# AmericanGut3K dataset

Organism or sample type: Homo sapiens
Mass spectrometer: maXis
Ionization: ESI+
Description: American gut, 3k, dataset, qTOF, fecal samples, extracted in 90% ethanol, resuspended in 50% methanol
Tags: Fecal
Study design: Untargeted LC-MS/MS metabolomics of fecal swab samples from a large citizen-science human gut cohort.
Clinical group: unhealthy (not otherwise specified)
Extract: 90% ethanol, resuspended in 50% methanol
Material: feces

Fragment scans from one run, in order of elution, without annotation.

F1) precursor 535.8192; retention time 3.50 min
89.060   83
133.086   100
144.075   22
166.089   19
177.112   50
210.117   27
221.134   24
232.130   18
254.144   25
276.152   17
298.166   15
527.304   94
527.809   51
535.819   54

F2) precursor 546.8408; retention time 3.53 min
89.060   100
133.086   76
144.077   19
155.099   11
177.111   51
178.119   13
188.102   24
199.123   11
210.116   20
221.139   26
232.129   17
243.150   19
254.143   18
545.287   82

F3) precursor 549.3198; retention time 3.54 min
89.060   81
133.086   100
144.078   21
166.091   23
177.113   50
188.103   27
199.127   11
210.117   19
221.138   32
232.129   16
243.151   13
254.142   18
546.840   11
547.339   10

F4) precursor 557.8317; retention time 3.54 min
89.060   80
131.068   17
133.085   94
166.089   23
177.114   51
188.104   19
210.115   26
221.140   22
232.130   38
547.344   19
549.318   75
549.818   49
550.320   23
557.831   100

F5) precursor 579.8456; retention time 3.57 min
89.060   65
133.087   100
144.075   17
166.091   28
177.111   44
188.105   25
193.051   20
232.131   24
254.145   27
276.156   19
571.333   49
571.833   45
572.343   16
579.842   76

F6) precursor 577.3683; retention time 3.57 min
89.060   79
133.086   100
177.113   37
193.048   18
221.138   35
232.128   24
254.145   21
265.167   20
568.843   26
569.351   32
571.333   52
574.284   19
575.311   28
577.369   30

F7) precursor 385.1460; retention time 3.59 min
81.075   7
89.059   22
131.068   7
145.869   8
195.063   12
213.072   22
255.191   7
281.095   22
297.154   8
298.144   7
299.113   31
313.030   8
329.013   10
385.146   100

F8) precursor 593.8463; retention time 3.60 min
87.045   11
89.060   94
133.086   100
166.090   22
177.112   54
188.104   14
210.114   18
221.134   29
232.131   20
243.156   12
254.140   14
265.163   12
276.156   16
593.844   12

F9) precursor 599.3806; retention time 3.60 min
89.061   94
133.086   100
144.078   33
177.112   39
210.119   20
221.139   25
232.129   26
254.143   21
590.875   38
591.372   23
593.349   82
593.849   31
597.828   18
599.373   33

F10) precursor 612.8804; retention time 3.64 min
87.045   13
89.060   80
133.085   100
144.078   16
177.112   51
188.102   17
210.116   31
221.139   27
243.149   17
276.157   20
344.173   21
468.247   28
611.329   68
612.879   14

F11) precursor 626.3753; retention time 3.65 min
87.044   7
89.060   36
133.086   37
177.112   28
221.139   12
245.936   6
541.014   10
615.364   8
622.033   6
623.032   100
623.347   10
623.872   14
624.036   31
624.372   10

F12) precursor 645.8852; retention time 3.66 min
80.056   15
89.060   66
133.087   62
144.080   19
177.112   32
210.117   20
634.892   14
635.402   19
637.374   27
637.877   21
638.369   15
643.407   17
643.914   31
645.891   100

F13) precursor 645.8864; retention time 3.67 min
89.059   42
90.065   10
133.084   34
134.090   11
144.077   14
177.111   29
634.893   12
635.396   19
637.374   32
637.871   17
643.411   28
643.908   13
644.006   13
645.886   100

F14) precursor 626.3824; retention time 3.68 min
89.060   12
133.085   23
155.098   5
177.113   18
221.142   5
243.941   4
287.178   7
476.992   6
477.996   4
541.012   7
559.017   5
622.031   5
623.031   100
624.032   33

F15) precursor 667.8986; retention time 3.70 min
80.056   13
133.087   79
177.111   34
221.135   35
276.157   16
281.099   12
320.681   11
656.910   15
657.413   20
659.388   33
659.893   19
665.427   66
665.935   32
667.897   100

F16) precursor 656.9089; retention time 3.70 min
89.061   100
117.090   17
124.078   16
133.086   74
144.079   13
177.112   35
210.116   19
221.139   31
232.130   25
265.165   20
276.152   14
590.256   14
655.355   41
656.906   44

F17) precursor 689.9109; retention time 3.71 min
89.060   51
133.087   37
144.075   11
177.110   24
210.117   11
221.139   16
328.209   10
678.925   14
679.430   10
681.899   20
682.396   11
687.437   44
687.938   32
689.912   100

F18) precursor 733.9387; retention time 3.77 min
89.060   27
124.079   17
133.086   35
137.098   17
144.076   19
283.172   13
397.256   13
725.439   31
725.934   31
731.316   16
731.459   67
731.968   92
732.395   15
733.942   100

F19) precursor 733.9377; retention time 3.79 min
87.046   34
89.061   77
133.087   100
144.076   21
177.114   62
178.112   23
199.128   34
221.138   62
303.160   31
723.463   51
725.916   33
731.464   36
731.967   48
733.944   85

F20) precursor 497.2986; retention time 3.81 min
89.059   31
133.087   40
144.078   10
177.113   38
188.103   8
199.126   13
215.127   100
216.135   10
221.136   7
259.151   14
348.208   7
435.247   10
479.285   25
480.288   7

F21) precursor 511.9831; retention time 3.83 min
89.060   72
102.067   19
124.080   10
133.087   49
151.073   8
155.099   28
166.094   12
177.112   48
215.127   100
232.131   14
259.154   17
479.295   26
480.287   13
497.292   11

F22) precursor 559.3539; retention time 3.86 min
89.059   5
133.085   4
197.116   6
215.127   100
216.131   16
259.152   13
303.178   10
347.209   7
523.312   14
541.322   19
542.323   6
557.309   8
557.649   5
559.352   12

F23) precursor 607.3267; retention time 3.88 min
89.062   2
124.078   2
177.112   2
180.103   19
181.106   3
257.164   2
301.152   4
303.169   15
304.166   4
317.154   8
482.231   2
483.237   2
605.340   2
607.330   100

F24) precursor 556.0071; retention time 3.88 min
80.056   23
89.061   76
102.068   41
117.092   22
133.085   100
134.088   16
146.093   24
166.091   17
177.114   81
210.110   21
215.127   70
221.139   35
232.128   20
303.178   28

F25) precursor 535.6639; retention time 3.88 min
87.043   16
89.061   100
102.068   71
124.081   24
133.087   41
134.090   16
146.097   16
155.099   47
169.128   16
175.099   31
177.112   90
199.130   21
221.141   37
533.296   16

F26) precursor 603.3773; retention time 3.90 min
89.060   14
133.087   11
180.102   6
197.116   6
215.128   100
216.131   15
259.154   16
303.179   11
347.207   4
391.231   4
567.340   15
585.350   24
586.350   5
603.377   21

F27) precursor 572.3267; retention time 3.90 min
89.061   100
102.068   18
133.086   78
144.076   15
155.098   14
166.091   19
175.094   16
177.113   48
188.107   15
215.127   37
221.133   15
232.131   18
509.295   23
572.324   41

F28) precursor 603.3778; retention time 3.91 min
89.061   11
133.085   8
177.114   9
197.116   8
215.127   100
216.130   11
259.152   12
303.181   15
347.202   6
567.341   13
568.337   8
585.350   21
601.339   6
603.376   19

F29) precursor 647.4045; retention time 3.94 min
89.061   6
133.086   11
177.109   3
197.115   4
215.128   100
216.130   8
259.152   14
303.181   18
347.204   7
463.256   3
611.361   7
612.362   4
629.379   10
647.403   20

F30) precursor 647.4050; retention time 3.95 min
89.061   13
125.097   3
133.084   11
177.107   3
215.128   100
216.132   14
241.141   4
259.153   17
303.178   15
304.181   3
347.207   7
611.363   8
629.379   13
647.403   21

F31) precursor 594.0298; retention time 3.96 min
89.061   100
124.080   30
133.085   81
146.097   32
155.101   38
177.111   67
199.125   27
221.139   66
243.151   41
299.136   30
466.238   45
467.229   28
591.326   70
592.322   34

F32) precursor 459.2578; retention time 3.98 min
80.047   4
89.061   7
133.084   6
144.077   4
177.109   4
183.080   8
205.062   5
253.159   5
259.172   5
294.167   5
365.144   5
449.751   5
457.300   10
459.256   100

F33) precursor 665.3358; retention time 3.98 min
109.063   9
118.098   9
133.092   11
180.106   12
211.134   12
238.181   10
457.292   10
507.267   12
581.077   10
606.374   9
607.333   12
662.869   10
663.353   19
665.338   100

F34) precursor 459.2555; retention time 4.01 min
86.097   4
115.076   3
165.961   4
199.129   6
223.120   4
273.171   4
293.106   4
297.156   3
403.346   5
423.272   4
440.314   4
442.115   4
457.333   4
459.255   100

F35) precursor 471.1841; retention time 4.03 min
89.059   13
102.058   6
180.099   7
195.067   6
199.136   22
291.108   6
299.106   7
301.156   20
302.159   6
355.268   7
385.149   20
386.145   9
469.290   10
471.182   100

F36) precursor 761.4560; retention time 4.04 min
89.059   20
177.110   10
215.129   100
216.130   18
241.140   10
259.150   12
303.180   11
347.210   9
435.266   9
655.385   6
743.443   18
744.446   7
745.447   9
761.452   28

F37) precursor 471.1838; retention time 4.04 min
135.045   8
147.097   8
213.076   21
233.118   8
275.217   8
281.100   25
301.157   10
308.672   9
319.129   12
367.133   9
434.185   8
436.698   8
469.330   10
471.183   100

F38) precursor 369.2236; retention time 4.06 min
86.061   3
86.097   3
166.082   3
188.131   3
217.155   3
245.156   4
263.162   3
306.029   3
330.725   4
333.169   5
337.982   3
351.020   3
365.842   4
369.223   100

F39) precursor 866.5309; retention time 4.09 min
90.066   8
215.128   93
239.157   7
259.153   17
303.185   9
337.985   7
555.635   9
648.796   9
738.143   8
780.692   9
789.370   7
831.491   13
863.415   7
866.536   100

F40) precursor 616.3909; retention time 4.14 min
133.084   25
229.141   100
243.943   29
245.940   31
246.921   36
247.933   23
266.930   21
267.949   28
274.933   24
393.969   33
475.994   23
477.987   21
540.004   27
616.383   63

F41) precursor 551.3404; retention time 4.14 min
89.059   4
97.065   3
199.134   100
200.134   7
250.162   4
299.125   3
300.183   4
301.168   4
322.119   5
329.162   4
533.335   4
548.317   13
549.322   16
551.336   8

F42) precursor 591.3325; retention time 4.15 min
89.061   5
124.083   4
133.085   6
177.113   4
199.130   11
265.159   3
299.136   8
300.154   3
333.182   4
466.233   19
467.237   6
588.375   3
589.304   11
591.333   100

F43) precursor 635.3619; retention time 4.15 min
89.060   7
133.086   8
177.113   4
199.132   11
221.134   5
257.175   4
301.149   8
329.144   5
573.302   4
603.301   3
612.881   4
632.410   3
633.334   4
635.365   100

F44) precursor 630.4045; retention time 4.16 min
75.932   11
87.041   10
89.062   6
133.087   12
139.113   7
152.057   6
199.103   8
199.133   100
200.137   9
255.104   6
573.272   6
595.362   10
614.251   6
630.409   58

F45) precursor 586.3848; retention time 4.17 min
133.085   21
177.113   24
199.133   100
239.113   17
269.212   22
299.141   27
334.189   16
346.189   66
406.220   32
464.217   76
465.225   51
466.236   64
551.337   14
586.380   53

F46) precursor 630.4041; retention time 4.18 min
89.060   13
133.085   19
177.115   6
199.132   100
200.133   12
201.132   6
221.136   6
231.163   7
399.179   4
595.371   14
626.408   5
627.212   4
627.712   5
630.408   32

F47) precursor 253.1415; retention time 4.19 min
79.052   3
81.075   7
85.014   6
118.974   5
132.051   6
199.108   3
201.043   5
208.166   4
210.077   6
232.087   15
253.139   100

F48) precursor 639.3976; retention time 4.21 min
87.044   8
89.063   8
190.117   8
199.133   100
200.135   16
206.082   8
301.154   13
303.171   9
308.117   10
329.148   12
429.158   15
635.361   9
636.371   41
637.364   17

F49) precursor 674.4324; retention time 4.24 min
89.058   10
133.083   8
159.115   9
177.105   10
193.134   8
199.133   100
221.138   10
285.129   9
377.164   7
383.165   7
639.395   17
640.398   9
657.392   8
674.441   53

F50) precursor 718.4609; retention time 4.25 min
89.060   12
103.043   5
124.078   5
199.134   100
200.137   5
241.139   6
303.138   7
436.375   5
449.280   5
509.265   6
645.253   5
715.401   5
715.450   5
718.459   53

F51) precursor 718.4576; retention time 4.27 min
133.083   24
177.104   15
199.133   100
200.135   15
244.104   10
291.204   13
295.149   14
333.149   10
348.217   10
392.362   10
428.253   10
565.155   9
637.686   10
718.453   85

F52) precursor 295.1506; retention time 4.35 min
80.984   4
81.072   5
83.087   3
95.085   6
133.065   4
133.101   4
135.119   5
183.003   4
190.067   5
235.132   10
259.146   6
283.131   5
293.133   6
295.153   100

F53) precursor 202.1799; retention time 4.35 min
156.176   5
165.964   4
167.095   4
174.184   48
175.186   5
177.953   6
184.152   5
184.208   10
185.170   6
186.932   7
202.178   100

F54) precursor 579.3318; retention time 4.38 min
97.066   6
133.086   10
134.087   5
135.119   5
177.112   5
221.138   6
239.078   5
265.159   5
437.231   5
441.318   5
490.682   5
557.242   5
577.324   15
579.333   100

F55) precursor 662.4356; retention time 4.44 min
89.059   23
135.123   10
143.105   100
144.112   14
180.102   12
181.099   11
275.190   10
535.034   10
612.337   10
645.395   21
659.258   11
660.397   20
660.918   10
662.426   94

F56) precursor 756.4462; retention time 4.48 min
129.054   12
135.115   10
153.092   10
183.140   12
193.051   10
199.138   13
263.051   11
323.879   10
385.092   13
429.117   11
464.320   10
752.493   11
754.442   16
756.442   100

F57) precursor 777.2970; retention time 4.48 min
133.086   20
240.011   11
255.106   11
349.163   13
372.272   11
431.158   11
435.150   11
439.209   11
459.227   11
486.224   12
661.408   12
773.316   13
775.368   20
777.291   100

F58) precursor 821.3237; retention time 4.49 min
119.086   7
123.121   7
133.085   12
146.094   11
237.080   9
404.194   7
420.232   7
430.128   14
435.217   7
561.209   7
755.421   7
802.436   7
818.370   8
821.324   100

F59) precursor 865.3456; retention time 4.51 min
89.061   10
235.120   8
237.081   16
385.108   9
400.196   8
462.246   9
463.262   10
464.228   15
527.250   13
624.779   9
833.651   8
861.404   16
862.393   18
865.350   100

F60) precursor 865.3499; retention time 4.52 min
95.048   12
149.024   14
163.155   12
199.124   13
225.161   11
241.135   12
339.221   11
454.915   11
589.709   11
843.443   13
863.228   11
863.445   13
863.530   11
865.351   100

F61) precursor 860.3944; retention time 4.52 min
135.083   54
237.078   59
385.097   75
405.226   65
419.146   62
429.123   84
430.123   74
517.164   100
534.357   50
582.860   72
597.614   54
759.498   59
858.485   93
860.392   100

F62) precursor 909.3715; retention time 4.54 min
133.086   21
169.086   9
236.133   9
404.899   9
459.262   11
486.109   9
507.279   9
508.278   14
534.340   10
743.433   9
829.632   9
831.019   10
905.413   13
909.376   100

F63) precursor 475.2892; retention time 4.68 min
109.100   12
123.123   9
131.090   11
134.012   7
221.143   9
237.075   15
263.158   8
263.209   9
339.187   10
433.074   8
459.343   8
473.273   16
473.323   12
475.288   100

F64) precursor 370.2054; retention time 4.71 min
79.054   13
107.089   15
121.103   8
158.023   8
239.173   9
245.939   12
246.923   8
252.909   10
308.982   9
311.186   16
313.118   8
317.218   8
333.243   12
370.202   100

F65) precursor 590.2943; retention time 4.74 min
180.103   39
225.183   9
256.122   9
299.140   82
300.135   26
301.157   12
303.172   32
327.200   10
344.169   10
587.236   11
587.286   100
587.362   17
588.287   47
588.391   12

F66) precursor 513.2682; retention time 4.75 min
99.079   6
159.115   9
249.161   6
407.189   7
443.213   12
444.215   20
461.222   58
462.234   10
465.206   6
477.310   8
489.215   20
490.212   8
511.262   9
513.265   100

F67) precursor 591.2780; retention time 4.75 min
146.060   24
180.104   46
181.104   15
217.090   13
236.107   12
270.084   15
299.139   34
300.143   30
303.170   62
345.177   16
466.239   18
588.286   30
589.351   100
591.282   19

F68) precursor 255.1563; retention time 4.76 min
104.047   6
105.068   6
121.097   8
157.053   8
182.100   7
195.138   8
197.049   7
201.087   8
203.100   6
231.111   6
240.119   17
242.111   9
249.124   8
255.158   100

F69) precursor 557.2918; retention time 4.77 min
117.073   4
149.084   6
181.015   5
184.143   5
193.122   5
215.066   5
221.134   7
263.127   4
321.126   5
519.317   7
536.311   7
554.344   7
555.323   6
557.295   100

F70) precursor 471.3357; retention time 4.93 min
89.060   3
127.112   1
133.085   3
171.138   100
172.141   12
173.144   1
177.113   1
453.306   14
454.310   4
471.333   3

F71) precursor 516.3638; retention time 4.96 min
89.060   4
133.085   5
171.138   100
172.141   11
177.111   2
303.215   2
375.199   1
497.332   16
498.336   4
514.360   22
516.363   1

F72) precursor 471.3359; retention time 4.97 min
89.060   2
133.085   4
171.138   100
172.141   10
173.144   1
177.115   3
221.141   1
453.305   14
454.313   3
469.293   2
471.333   4

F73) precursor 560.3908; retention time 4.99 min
89.060   4
133.086   5
171.138   100
172.141   12
177.113   2
419.226   2
541.358   17
542.361   6
543.365   1
558.386   37
560.391   2

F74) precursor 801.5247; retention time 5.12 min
355.263   2
371.260   1
373.273   2
391.284   2
392.286   1
408.307   1
411.250   100
412.254   28
413.265   36
414.268   8
415.268   1
429.260   1
799.515   3
801.529   5

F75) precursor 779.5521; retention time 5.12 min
147.117   12
309.258   16
325.252   45
326.255   12
335.237   7
353.248   21
355.262   19
371.257   100
372.260   29
373.272   23
389.268   62
390.271   19
391.283   35
392.290   9

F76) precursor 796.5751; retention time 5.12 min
325.252   8
326.257   2
353.248   3
371.258   17
372.262   5
373.272   2
389.267   12
390.272   3
391.283   3
406.295   17
407.299   5
411.250   100
412.254   22
413.263   8

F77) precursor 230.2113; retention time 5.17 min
82.075   3
127.112   3
140.989   3
184.204   3
186.831   5
200.863   3
202.216   45
203.219   4
212.199   17
213.165   2
214.206   2
230.213   100

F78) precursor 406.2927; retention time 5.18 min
147.117   26
149.135   21
189.163   10
199.150   13
267.188   10
325.251   58
326.259   14
327.221   21
335.237   21
353.240   12
371.259   100
372.262   24
389.269   79
390.273   24

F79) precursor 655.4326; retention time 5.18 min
98.981   19
199.171   21
325.252   66
326.258   18
343.130   48
353.250   20
357.144   27
371.255   100
372.267   32
389.267   58
652.355   26
652.404   15
653.278   27
655.442   16

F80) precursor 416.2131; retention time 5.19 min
91.054   2
107.085   3
117.070   2
119.085   100
120.089   11
129.060   4
135.080   16
136.084   3
147.066   4
147.117   2
281.136   3
282.143   2
409.153   2
414.344   2

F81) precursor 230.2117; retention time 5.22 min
153.955   4
184.206   16
202.218   97
203.220   8
212.200   38
213.135   3
230.210   100

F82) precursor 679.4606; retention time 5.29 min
103.037   1
241.093   1
319.210   2
335.167   2
357.138   1
399.111   1
418.233   2
574.456   1
632.650   1
676.397   1
676.466   2
676.510   2
677.417   4
679.465   100

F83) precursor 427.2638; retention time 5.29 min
151.118   8
165.089   16
173.142   8
177.116   11
177.167   10
216.063   12
254.251   33
285.242   100
286.243   36
287.194   8
365.209   9
408.261   11
425.211   13
425.318   10

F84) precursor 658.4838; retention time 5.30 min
115.076   11
117.091   100
133.084   12
159.143   14
175.134   42
177.114   11
185.157   18
233.176   35
253.223   13
292.219   17
346.297   11
350.262   12
655.333   15
656.335   24

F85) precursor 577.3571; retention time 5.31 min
89.062   6
98.987   6
155.076   4
275.204   5
314.231   4
367.916   4
370.182   4
400.130   4
521.247   7
521.284   5
527.519   6
574.361   8
575.373   16
577.355   100

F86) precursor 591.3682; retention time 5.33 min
89.060   7
95.081   7
121.100   10
159.114   8
175.151   7
299.196   7
339.252   9
361.897   10
393.206   8
407.197   10
586.061   7
587.332   12
589.359   58
591.375   100

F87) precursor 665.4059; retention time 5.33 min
89.059   16
123.070   8
133.088   8
335.159   12
357.147   52
358.154   9
507.279   12
568.309   8
661.398   14
662.368   11
662.408   17
662.466   8
663.408   19
665.408   100

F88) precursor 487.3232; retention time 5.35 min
131.090   7
133.091   8
161.130   8
175.147   13
231.177   14
247.167   16
299.267   9
364.217   9
419.177   10
426.133   19
444.148   8
452.329   8
485.303   15
487.323   100

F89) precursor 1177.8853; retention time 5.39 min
195.139   2
221.154   2
247.171   2
339.268   6
340.271   2
357.279   100
358.281   19
359.282   2
375.289   12
376.292   3
767.581   2
785.592   35
786.597   16
787.601   5

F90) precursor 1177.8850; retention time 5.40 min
215.181   3
221.156   3
243.212   4
339.270   5
355.262   5
357.279   100
358.281   30
359.286   4
375.289   17
783.576   4
784.576   4
785.591   40
786.597   17
787.595   8

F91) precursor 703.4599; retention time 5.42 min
199.146   10
221.148   9
225.161   14
247.170   10
337.252   22
346.204   8
355.262   78
356.271   11
357.276   100
358.278   18
371.160   8
373.271   59
374.279   13
375.291   12
